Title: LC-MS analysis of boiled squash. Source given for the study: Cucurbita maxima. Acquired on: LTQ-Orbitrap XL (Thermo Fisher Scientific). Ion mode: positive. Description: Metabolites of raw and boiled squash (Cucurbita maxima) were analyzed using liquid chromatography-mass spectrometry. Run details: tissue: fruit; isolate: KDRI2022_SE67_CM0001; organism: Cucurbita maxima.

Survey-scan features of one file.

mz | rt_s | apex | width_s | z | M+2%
130.159 | 3408 | 4.4e5 | 6 | - | -
147.984 | 3408 | 3.8e5 | 5 | - | -
1139.652 | 3408 | 3.7e5 | 8 | 1 | 23
293.233 | 3408 | 2.3e5 | 5 | - | -
133.960 | 3408 | 1.8e5 | 5 | - | -
101.071 | 3408 | 9.3e4 | 6 | - | -
436.236 | 3410 | 5.6e5 | 5 | - | -
149.953 | 3410 | 5.6e5 | 6 | - | -
499.273 | 3410 | 5.0e5 | 5 | 2 | -
140.962 | 3410 | 4.9e5 | 5 | - | -
143.959 | 3410 | 3.6e5 | 5 | - | -
102.034 | 3410 | 2.7e5 | 5 | - | -
889.437 | 3410 | 2.6e5 | 5 | - | -
1278.721 | 3410 | 2.3e5 | 6 | 1 | -
111.522 | 3410 | 2.0e5 | 5 | - | -
140.996 | 3410 | 1.7e5 | 5 | - | -
257.162 | 3410 | 1.5e5 | 6 | - | -
151.035 | 3410 | 1.5e5 | 5 | - | -
843.454 | 3410 | 1.5e5 | 9 | 1 | -
145.954 | 3410 | 1.2e5 | 5 | - | -
857.506 | 3410 | 1.1e5 | 5 | - | -
113.017 | 3410 | 1.1e5 | 5 | - | -
482.298 | 3410 | 1.0e5 | 8 | - | -
115.964 | 3410 | 9.1e4 | 6 | - | -
148.060 | 3410 | 6.3e4 | 6 | - | -
573.488 | 3411 | 3.7e5 | 9 | - | -
1121.623 | 3411 | 3.5e5 | 6 | 1 | -
192.976 | 3411 | 3.2e5 | 6 | - | -
653.333 | 3411 | 3.2e5 | 6 | 2 | -
1261.695 | 3411 | 2.5e5 | 6 | 1 | -
1099.642 | 3411 | 1.8e5 | 11 | 1 | -
444.288 | 3411 | 1.6e5 | 6 | - | -
571.313 | 3411 | 1.3e5 | 5 | - | -
580.300 | 3411 | 1.2e5 | 6 | 2 | -
173.078 | 3411 | 9.9e4 | 8 | - | -
839.495 | 3411 | 9.4e4 | 8 | - | -
415.198 | 3411 | 9.1e4 | 6 | - | -
581.281 | 3411 | 8.8e4 | 5 | - | -
643.329 | 3413 | 1.7e5 | 8 | 2 | -
572.306 | 3413 | 1.5e5 | 8 | 2 | -
817.513 | 3413 | 1.3e5 | 8 | 1 | -
562.303 | 3413 | 1.1e5 | 8 | 2 | -
779.567 | 3413 | 1.0e5 | 20 | - | -
574.322 | 3413 | 8.3e4 | 6 | - | -
